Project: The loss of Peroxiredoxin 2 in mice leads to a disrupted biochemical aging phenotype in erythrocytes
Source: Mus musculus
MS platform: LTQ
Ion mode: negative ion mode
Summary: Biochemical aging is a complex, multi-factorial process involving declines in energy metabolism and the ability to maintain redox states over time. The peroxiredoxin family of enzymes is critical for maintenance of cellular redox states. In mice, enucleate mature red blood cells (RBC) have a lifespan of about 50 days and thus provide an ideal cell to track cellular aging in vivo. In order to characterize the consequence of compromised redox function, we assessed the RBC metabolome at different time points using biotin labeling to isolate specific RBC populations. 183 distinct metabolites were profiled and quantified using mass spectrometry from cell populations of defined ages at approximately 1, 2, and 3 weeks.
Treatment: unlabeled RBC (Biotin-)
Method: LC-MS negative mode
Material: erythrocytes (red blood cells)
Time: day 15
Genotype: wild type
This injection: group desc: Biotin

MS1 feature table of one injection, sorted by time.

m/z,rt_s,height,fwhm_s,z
527.3,323,8.6e3,2,-
662.9,323,8.1e3,5,-
554.5,323,7.8e3,4,-
566.3,323,7.2e3,2,-
868.2,323,5.5e3,4,-
541.5,323,4.3e3,4,-
871.8,323,3.5e3,3,-
763.6,323,1.9e3,3,-
555.5,324,1.5e4,2,-
415.1,324,1.2e4,8,-
520.3,324,9.9e3,4,-
382.4,324,8.9e3,3,-
488.3,324,5.8e3,4,-
587.1,324,4.8e3,3,-
624.0,324,4.4e3,4,-
470.3,324,4.3e3,3,-
380.4,324,4.1e3,5,-
432.5,324,3.6e3,6,-
822.6,324,3.1e3,3,-
599.2,324,3.0e3,2,-
880.2,324,2.9e3,3,-
598.0,324,2.2e3,3,-
425.2,324,1.5e4,5,-
489.3,324,1.5e4,2,-
368.9,324,1.3e4,2,-
636.7,324,1.2e4,6,-
364.3,324,1.2e4,7,-
418.5,324,8.3e3,3,-
474.4,324,6.9e3,4,-
290.3,324,5.6e3,5,-
110.2,324,3.2e3,4,-
309.3,324,1.6e4,2,-
653.3,324,1.4e4,4,-
402.0,324,1.3e4,3,-
532.3,324,8.4e3,4,-
519.4,324,7.6e3,7,-
390.1,324,6.8e3,3,-
659.1,324,6.7e3,3,-
505.7,324,6.3e3,2,-
695.4,324,5.8e3,2,-
595.5,324,5.6e3,4,-
547.5,324,5.4e3,5,-
741.4,324,2.9e3,3,-
417.4,325,1.6e4,5,-
789.8,325,1.4e4,4,-
590.6,325,1.4e4,5,-
392.5,325,1.3e4,4,-
451.4,325,1.3e4,2,-
375.3,325,1.1e4,2,-
389.1,325,1.0e4,5,-
591.5,325,9.3e3,4,-
846.5,325,7.6e3,3,-
810.6,325,5.4e3,3,-
894.3,325,4.9e3,3,-
619.0,325,4.9e3,2,-
843.1,325,4.8e3,3,-
663.8,325,4.0e3,4,-
731.6,325,3.5e3,3,-
754.6,325,2.6e3,5,-
514.3,325,1.3e4,2,-
645.7,325,1.1e4,13,-
499.3,325,1.0e4,1,-
762.6,325,9.5e3,4,-
433.5,325,9.0e3,4,-
809.2,325,8.9e3,2,-
636.0,325,8.7e3,3,-
500.4,325,8.4e3,3,-
596.4,325,8.0e3,4,-
350.7,325,5.7e3,2,-
542.4,325,4.7e3,2,-
902.8,325,4.4e3,3,-
676.9,325,4.2e3,3,-
580.3,325,4.1e3,3,-
576.5,325,3.8e3,6,-
740.4,325,3.3e3,3,-
432.1,325,1.2e4,3,-
477.5,325,6.4e3,3,-
581.1,325,5.9e3,6,-
672.4,325,3.9e3,3,-
823.6,325,2.5e3,4,-
457.2,326,1.5e4,2,1
395.4,326,1.4e4,2,-
201.2,326,1.2e4,12,-
323.4,326,1.1e4,8,-
430.6,326,1.1e4,2,-
719.5,326,1.1e4,4,-
296.5,326,1.1e4,4,-
207.1,326,1.0e4,7,-
441.0,326,1.0e4,2,-
557.4,326,9.6e3,8,-
387.3,326,8.2e3,5,-
428.2,326,8.1e3,5,-
374.2,326,7.8e3,4,-
235.3,326,6.6e3,9,-
222.1,326,6.2e3,3,-
594.5,326,5.8e3,4,-
684.4,326,4.1e3,3,-
804.7,326,4.0e3,2,-
357.2,326,1.6e4,3,-
875.6,326,1.3e4,6,-
342.5,326,1.2e4,5,-
426.8,326,1.1e4,3,-
496.1,326,1.0e4,4,-
294.3,326,9.1e3,4,-
422.9,326,8.0e3,3,-
493.3,326,7.8e3,4,-
821.3,326,7.8e3,3,-
592.6,326,7.1e3,4,-
692.2,326,6.8e3,3,-
571.6,326,6.7e3,4,-
620.1,326,6.1e3,3,-
226.2,326,5.9e3,4,-
307.3,326,1.2e4,2,-
570.3,326,1.2e4,4,-
722.5,326,1.1e4,3,-
452.3,326,1.1e4,3,-
408.4,326,1.1e4,8,-
383.2,326,8.8e3,7,-
637.8,326,7.0e3,4,-
811.5,326,6.2e3,5,-
861.5,326,5.1e3,4,-
679.1,326,4.9e3,6,-
702.8,326,4.3e3,3,-
698.5,326,3.9e3,7,-
367.3,327,1.3e4,1,-
472.3,327,1.1e4,3,-
434.3,327,8.5e3,8,-
837.7,327,7.9e3,2,-
435.3,327,6.7e3,3,-
572.4,327,5.7e3,3,-
362.3,327,5.6e3,3,-
463.2,327,5.4e3,7,-
736.5,327,4.2e3,3,-
650.6,327,1.3e4,3,1
337.4,327,1.3e4,3,-
379.3,327,1.1e4,4,-
817.7,327,1.0e4,3,-
414.1,327,9.3e3,4,-
765.5,327,9.3e3,3,-
505.5,327,9.3e3,4,-
194.2,327,8.2e3,5,-
369.3,327,7.6e3,5,-
456.3,327,7.2e3,11,-
443.3,327,6.3e3,6,-
720.5,327,5.7e3,4,-
578.5,327,5.6e3,3,-
262.3,327,5.6e3,7,-
610.4,327,5.5e3,6,-
196.2,327,5.1e3,3,-
503.3,327,4.6e3,3,-
248.2,327,3.9e3,3,-
810.4,328,1.4e4,2,-
442.3,328,1.1e4,2,-
421.4,328,9.5e3,3,-
681.6,328,6.2e3,3,-
466.6,328,5.9e3,2,-
651.3,328,5.9e3,3,-
788.6,328,5.1e3,4,-
419.4,328,1.2e4,3,-
432.5,328,9.4e3,7,-
391.2,328,8.7e3,3,-
464.4,328,7.6e3,11,-
617.3,328,6.8e3,4,-
389.3,328,6.6e3,8,-
731.6,328,6.1e3,3,-
573.4,328,5.0e3,7,-
868.8,328,4.7e3,3,-
548.5,328,4.2e3,5,-
871.2,328,3.3e3,4,-
615.4,328,3.0e3,5,-
542.3,328,1.5e4,2,-
349.3,328,1.2e4,3,-
587.4,328,1.2e4,2,-
225.1,328,1.2e4,3,-
388.5,328,1.1e4,3,-
694.6,328,1.0e4,7,-
392.2,328,9.7e3,4,-
541.5,328,9.0e3,2,-
414.7,328,7.6e3,3,-
666.6,328,7.5e3,11,-
838.1,328,6.8e3,5,-
544.1,328,6.5e3,2,-
549.4,328,6.3e3,6,-
556.4,328,6.2e3,9,-
652.5,328,5.2e3,3,-
595.1,328,4.9e3,3,-
701.7,328,4.4e3,3,-
182.2,329,1.3e4,4,-
375.3,329,1.2e4,6,-
177.3,329,1.1e4,3,-
539.7,329,1.0e4,3,-
584.4,329,9.9e3,6,-
418.4,329,9.7e3,5,-
721.6,329,8.2e3,3,-
679.7,329,8.2e3,4,-
273.9,329,7.5e3,3,-
775.6,329,7.4e3,7,-
734.6,329,4.4e3,2,-
728.4,329,1.6e4,3,1
454.4,329,1.5e4,3,-
794.4,329,1.4e4,3,-
523.3,329,1.2e4,3,-
600.9,329,1.1e4,3,-
296.5,329,1.1e4,6,-
696.1,329,9.7e3,4,-
274.9,329,9.5e3,2,-
449.3,329,9.1e3,2,-
585.1,329,8.7e3,2,-
498.6,329,7.8e3,4,-
866.5,329,6.4e3,2,-
673.9,329,6.2e3,9,-
730.3,329,5.1e3,2,-
806.2,329,5.1e3,4,-
902.6,329,5.0e3,5,-
547.7,329,4.9e3,2,-
812.6,329,4.7e3,6,-
413.0,329,1.5e4,3,-
876.7,329,1.3e4,4,1
425.4,329,1.2e4,3,-
846.6,329,9.5e3,3,-
796.4,329,7.9e3,3,-
699.4,329,6.9e3,2,-
750.5,329,6.6e3,3,-
485.2,329,5.8e3,3,-
672.6,329,4.4e3,2,-
377.4,330,7.7e3,3,-
742.6,330,4.8e3,4,-
901.0,330,3.6e3,2,-
392.5,330,1.5e4,2,-
197.2,330,1.2e4,3,-
597.6,330,9.6e3,4,-
429.8,330,6.8e3,3,-
466.6,330,6.7e3,5,-
626.2,330,5.1e3,2,-
202.2,330,4.8e3,6,-
886.4,330,3.8e3,3,-
494.6,331,1.5e4,2,-
463.5,331,1.4e4,2,-
764.6,331,1.3e4,5,-
137.1,331,1.3e4,9,-
272.5,331,9.8e3,4,-
778.5,331,9.8e3,2,-
480.2,331,8.7e3,3,-
774.7,331,8.0e3,8,-
608.8,331,6.9e3,4,-
856.1,331,6.1e3,4,-
499.1,331,5.2e3,3,-
507.5,331,5.0e3,2,-
156.2,331,4.9e3,7,-
824.2,331,4.1e3,3,-
429.0,331,1.4e4,3,-
551.0,331,1.1e4,3,-
420.4,331,1.0e4,7,-
674.8,331,7.9e3,4,-
692.7,331,7.8e3,3,-
495.2,331,7.4e3,11,-
678.4,331,7.2e3,2,-
310.4,331,7.1e3,6,-
437.1,331,6.8e3,2,-
251.4,331,5.6e3,6,-
565.3,331,5.5e3,2,-
707.6,331,5.5e3,4,-
705.4,331,3.9e3,3,-
109.1,331,1.5e4,8,-
399.4,331,1.3e4,3,-
168.2,331,1.0e4,4,-
424.3,331,9.4e3,6,-
491.5,331,9.2e3,4,-
368.4,331,8.3e3,4,-
342.4,331,8.0e3,4,-
644.7,331,7.7e3,3,-
431.3,331,7.0e3,8,-
126.2,331,5.8e3,7,-
568.1,331,5.4e3,2,-
216.3,331,5.3e3,4,-
512.6,331,4.5e3,3,-
627.3,331,4.3e3,7,-
819.3,332,1.6e4,4,-
377.2,332,1.5e4,3,-
412.8,332,1.2e4,2,-
114.2,332,1.0e4,18,-
370.9,332,9.4e3,2,-
361.2,332,8.8e3,2,-
139.2,332,7.7e3,2,-
697.1,332,7.0e3,4,-
263.2,332,6.9e3,3,-
685.3,332,6.4e3,4,-
619.6,332,4.3e3,3,-
633.4,332,4.2e3,2,-
557.0,332,3.8e3,6,-
770.5,332,3.6e3,6,-
482.7,332,3.5e3,3,-
341.3,332,1.4e4,3,-
396.6,332,1.1e4,4,-
720.7,332,9.4e3,7,1
419.4,332,8.2e3,3,-
605.6,332,6.5e3,3,-
723.1,332,5.6e3,2,-
744.6,332,2.7e3,4,-
329.7,332,1.5e4,3,-
337.2,332,1.2e4,4,-
374.7,332,1.2e4,3,-
374.0,332,1.1e4,4,-
395.5,332,9.3e3,3,-
709.5,332,7.5e3,5,-
594.3,332,6.6e3,5,-
231.2,332,6.4e3,6,-
449.4,332,6.0e3,3,-
687.5,332,5.4e3,3,-
618.8,332,5.3e3,2,-
388.2,332,4.6e3,4,-
712.3,332,4.0e3,6,-
641.1,332,3.4e3,3,-
400.4,333,1.6e4,8,-
815.8,333,8.4e3,4,-
771.3,333,6.2e3,3,-
793.5,333,6.0e3,2,-
689.2,333,5.8e3,5,-
196.3,333,5.4e3,6,-
617.8,333,4.6e3,4,-
503.5,333,3.9e3,3,-
489.8,333,3.7e3,5,-
460.7,333,1.4e4,2,-
230.2,333,1.1e4,9,-
519.5,333,8.8e3,5,-
426.4,333,8.4e3,1,-
663.7,333,8.4e3,3,-
386.7,333,7.5e3,2,-
862.8,333,4.9e3,3,-
860.9,333,4.7e3,4,-
506.6,334,1.1e4,4,-
273.2,334,9.8e3,3,-
814.8,334,8.7e3,4,-
480.5,334,7.4e3,6,-
272.3,334,6.7e3,3,-
676.6,334,6.5e3,5,-
264.3,334,5.5e3,13,-
642.4,334,4.7e3,2,-
142.2,334,4.6e3,6,-
482.4,334,4.3e3,3,-
741.7,334,4.1e3,3,-
821.1,334,1.4e4,3,-
773.5,334,1.0e4,3,-
860.2,334,9.5e3,2,-
499.6,334,8.1e3,4,-
709.2,334,8.1e3,3,-
370.2,334,8.0e3,2,-
638.7,334,7.9e3,4,-
141.2,334,7.9e3,8,-
371.3,334,7.8e3,3,-
693.4,334,6.9e3,3,-
505.1,334,6.8e3,4,-
414.6,334,5.1e3,4,-
324.2,334,9.4e3,3,-
479.4,334,9.3e3,3,-
680.2,334,8.1e3,4,-
731.7,334,7.4e3,3,-
695.6,334,7.3e3,3,-
622.7,334,7.1e3,11,-
431.5,334,7.1e3,2,-
619.3,334,6.9e3,1,-
655.4,334,4.2e3,2,-
356.6,335,1.2e4,4,-
169.2,335,1.1e4,39,-
791.5,335,1.0e4,8,1
191.3,335,1.0e4,3,-
261.2,335,9.2e3,16,-
724.5,335,5.8e3,9,-
849.3,335,5.2e3,2,-
811.5,335,5.2e3,2,-
472.5,335,4.9e3,3,-
582.3,335,4.6e3,4,-
538.6,335,1.3e4,4,-
809.1,335,1.2e4,4,1
694.5,335,9.3e3,2,-
643.3,335,8.8e3,3,-
859.5,335,7.6e3,7,-
451.5,335,7.0e3,2,-
681.4,335,6.2e3,2,-
595.4,335,5.4e3,3,-
140.3,335,4.6e3,4,-
901.6,335,3.5e3,2,-
644.4,335,7.9e3,9,-
375.4,335,6.8e3,3,-
450.4,335,6.8e3,6,-
491.4,335,6.5e3,3,-
552.5,335,6.4e3,3,-
822.2,335,5.4e3,3,-
570.0,336,1.4e4,2,-
448.5,336,1.0e4,6,-
128.2,336,7.4e3,5,-
676.4,336,6.9e3,2,-
715.7,336,5.7e3,2,-
848.3,336,1.4e4,7,-
443.5,336,1.4e4,5,-
488.4,336,1.2e4,3,-
779.0,336,1.2e4,3,-
846.4,336,1.1e4,3,-
358.2,336,9.8e3,4,-
181.2,336,9.8e3,2,-
